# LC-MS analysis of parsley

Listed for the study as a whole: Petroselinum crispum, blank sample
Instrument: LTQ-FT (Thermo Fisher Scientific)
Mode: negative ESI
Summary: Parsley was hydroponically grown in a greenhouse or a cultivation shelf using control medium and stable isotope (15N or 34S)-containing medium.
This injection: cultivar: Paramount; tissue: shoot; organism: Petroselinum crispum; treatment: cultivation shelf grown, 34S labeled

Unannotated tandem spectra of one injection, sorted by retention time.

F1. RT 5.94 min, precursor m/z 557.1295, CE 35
163.8575 | 2
326.0778 | 3
413.9757 | 2
438.8775 | 3
467.8953 | 3
470.4706 | 3
474.9522 | 4
481.8279 | 2
486.5654 | 4
489.6713 | 1
504.8154 | 2
511.9362 | 6
513.3287 | 12
514.2139 | 100
514.8444 | 1
527.1956 | 5
536.6631 | 1

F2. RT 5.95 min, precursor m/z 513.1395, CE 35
163.0560 | 39
245.1590 | 1
289.1751 | 6
297.2675 | 2
349.1486 | 100
367.0828 | 8
373.6570 | 3
394.9432 | 7
409.4140 | 4
423.0161 | 6
424.7924 | 4
466.8879 | 3
469.3005 | 31

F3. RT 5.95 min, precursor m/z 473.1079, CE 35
268.0930 | 53
269.1719 | 100
270.1482 | 10
307.3411 | 2
308.3489 | 7
309.3043 | 2
311.1714 | 16
326.7758 | 1
341.3034 | 3
383.1879 | 1
384.1382 | 2
412.1155 | 2
413.2642 | 11
426.9424 | 8
430.2087 | 1
444.7641 | 2
455.2766 | 3
463.9071 | 6

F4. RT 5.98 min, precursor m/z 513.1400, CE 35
145.1611 | 3
163.0609 | 56
186.9361 | 2
229.2419 | 1
325.1511 | 3
349.2281 | 100
368.0379 | 1
394.9506 | 6
412.1646 | 4
422.7889 | 7
424.8890 | 9
438.8454 | 2
450.9036 | 3
467.0770 | 13
468.7302 | 13
469.3982 | 29
484.7929 | 1
494.9786 | 3

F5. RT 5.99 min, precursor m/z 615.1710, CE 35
307.2547 | 8
307.9822 | 5
349.2018 | 9
381.0973 | 7
425.3079 | 13
427.2643 | 36
435.9100 | 7
451.2598 | 10
469.1573 | 100
469.8246 | 26
471.2134 | 96
509.3892 | 12
513.2513 | 16
525.6269 | 11
553.0826 | 16
553.7391 | 6
579.8472 | 5
603.9916 | 12

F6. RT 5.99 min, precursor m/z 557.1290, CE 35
423.9767 | 3
451.7143 | 1
468.0238 | 4
472.4314 | 2
473.1959 | 3
474.0605 | 2
494.7360 | 1
513.1343 | 11
514.1669 | 100
515.0875 | 1
527.7146 | 1
535.1603 | 17
539.9875 | 3
543.9028 | 3

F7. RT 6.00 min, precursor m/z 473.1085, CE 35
163.9439 | 1
268.0583 | 41
269.0992 | 100
270.1522 | 12
283.0951 | 2
290.9998 | 1
295.0638 | 1
311.0818 | 4
342.9560 | 1
354.8228 | 2
385.7756 | 3
410.9292 | 1
413.2844 | 12
427.0549 | 5
428.3117 | 9
429.4127 | 2
449.2527 | 1
455.9364 | 1

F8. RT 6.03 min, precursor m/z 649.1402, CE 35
406.1552 | 1
561.6279 | 2
572.5208 | 1
576.6163 | 3
589.2574 | 3
591.9688 | 2
602.5908 | 3
605.3600 | 100
606.3978 | 2
626.5034 | 3
639.5567 | 1

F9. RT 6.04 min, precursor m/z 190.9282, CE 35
102.8696 | 1
146.9144 | 100
172.9844 | 2

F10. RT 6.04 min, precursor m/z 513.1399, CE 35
163.0211 | 36
187.1154 | 3
324.9097 | 8
349.2359 | 100
380.6862 | 2
409.2853 | 3
412.8696 | 2
423.2881 | 4
424.4693 | 5
442.4768 | 2
466.8571 | 2
469.3162 | 15
469.9328 | 9

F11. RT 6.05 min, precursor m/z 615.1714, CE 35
307.0472 | 9
307.8884 | 10
325.2653 | 3
389.3819 | 5
425.1404 | 4
427.2190 | 23
451.3085 | 40
469.2493 | 59
469.8577 | 16
471.2335 | 100
473.2905 | 7
477.0304 | 5
509.2187 | 19
513.2650 | 27
553.2818 | 3
568.8496 | 10
571.8878 | 4
580.8969 | 3

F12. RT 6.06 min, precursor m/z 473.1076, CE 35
268.1150 | 49
269.0804 | 100
270.1678 | 7
283.1895 | 2
293.2533 | 1
308.0675 | 1
310.9669 | 7
323.1893 | 1
324.9629 | 2
326.8669 | 3
341.1655 | 5
365.2259 | 1
413.2065 | 16
425.9108 | 1
427.2483 | 2
428.1047 | 3
429.8059 | 2
